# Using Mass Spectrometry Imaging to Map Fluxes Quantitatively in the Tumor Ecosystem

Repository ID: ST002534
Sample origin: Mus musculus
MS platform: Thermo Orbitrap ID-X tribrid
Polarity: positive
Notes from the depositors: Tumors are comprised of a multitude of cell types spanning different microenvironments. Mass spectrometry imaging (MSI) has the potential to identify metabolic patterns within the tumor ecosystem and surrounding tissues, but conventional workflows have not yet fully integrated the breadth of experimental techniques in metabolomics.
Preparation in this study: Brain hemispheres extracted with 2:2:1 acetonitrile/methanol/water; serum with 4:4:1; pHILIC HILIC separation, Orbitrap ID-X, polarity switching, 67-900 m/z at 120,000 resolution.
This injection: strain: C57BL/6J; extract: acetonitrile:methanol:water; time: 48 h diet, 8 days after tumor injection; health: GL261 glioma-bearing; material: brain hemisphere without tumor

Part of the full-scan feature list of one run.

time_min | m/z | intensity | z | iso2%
13.29 | 764.793 | 2.6e3 | - | -
13.29 | 729.793 | 2.5e3 | - | -
13.29 | 425.860 | 2.5e3 | - | -
13.29 | 629.801 | 2.3e3 | - | -
13.32 | 530.829 | 2.0e4 | - | -
13.32 | 121.086 | 9.6e3 | - | -
13.32 | 698.794 | 9.4e3 | - | -
13.32 | 716.830 | 8.0e3 | - | -
13.32 | 622.811 | 7.7e3 | - | -
13.32 | 822.794 | 7.1e3 | - | -
13.32 | 105.045 | 5.6e3 | - | -
13.32 | 128.947 | 5.2e3 | - | -
13.32 | 143.068 | 4.8e3 | - | -
13.32 | 193.095 | 4.6e3 | - | -
13.32 | 634.820 | 4.2e3 | - | -
13.32 | 592.803 | 4.1e3 | - | -
13.32 | 707.812 | 3.6e3 | - | -
13.32 | 687.801 | 3.2e3 | - | -
13.32 | 780.802 | 2.9e3 | - | -
13.32 | 128.961 | 2.6e3 | - | -
13.32 | 128.944 | 2.6e3 | - | -
13.32 | 374.858 | 2.4e3 | - | -
13.32 | 128.966 | 2.3e3 | - | -
13.32 | 106.086 | 2.3e3 | - | -
13.35 | 280.914 | 9.6e3 | - | -
13.35 | 80.049 | 8.2e3 | - | -
13.35 | 100.076 | 6.6e3 | - | -
13.35 | 131.118 | 6.6e3 | - | -
13.35 | 348.881 | 6.0e3 | - | -
13.35 | 665.821 | 5.4e3 | - | -
13.35 | 561.829 | 4.9e3 | - | -
13.35 | 163.133 | 4.7e3 | - | -
13.35 | 130.966 | 4.3e3 | - | -
13.35 | 319.895 | 3.9e3 | - | -
13.35 | 541.819 | 3.6e3 | - | -
13.35 | 279.959 | 2.8e3 | - | -
13.35 | 180.964 | 2.6e3 | - | -
13.39 | 212.092 | 3.0e4 | - | -
13.39 | 184.919 | 1.9e4 | - | -
13.39 | 91.029 | 1.8e4 | - | -
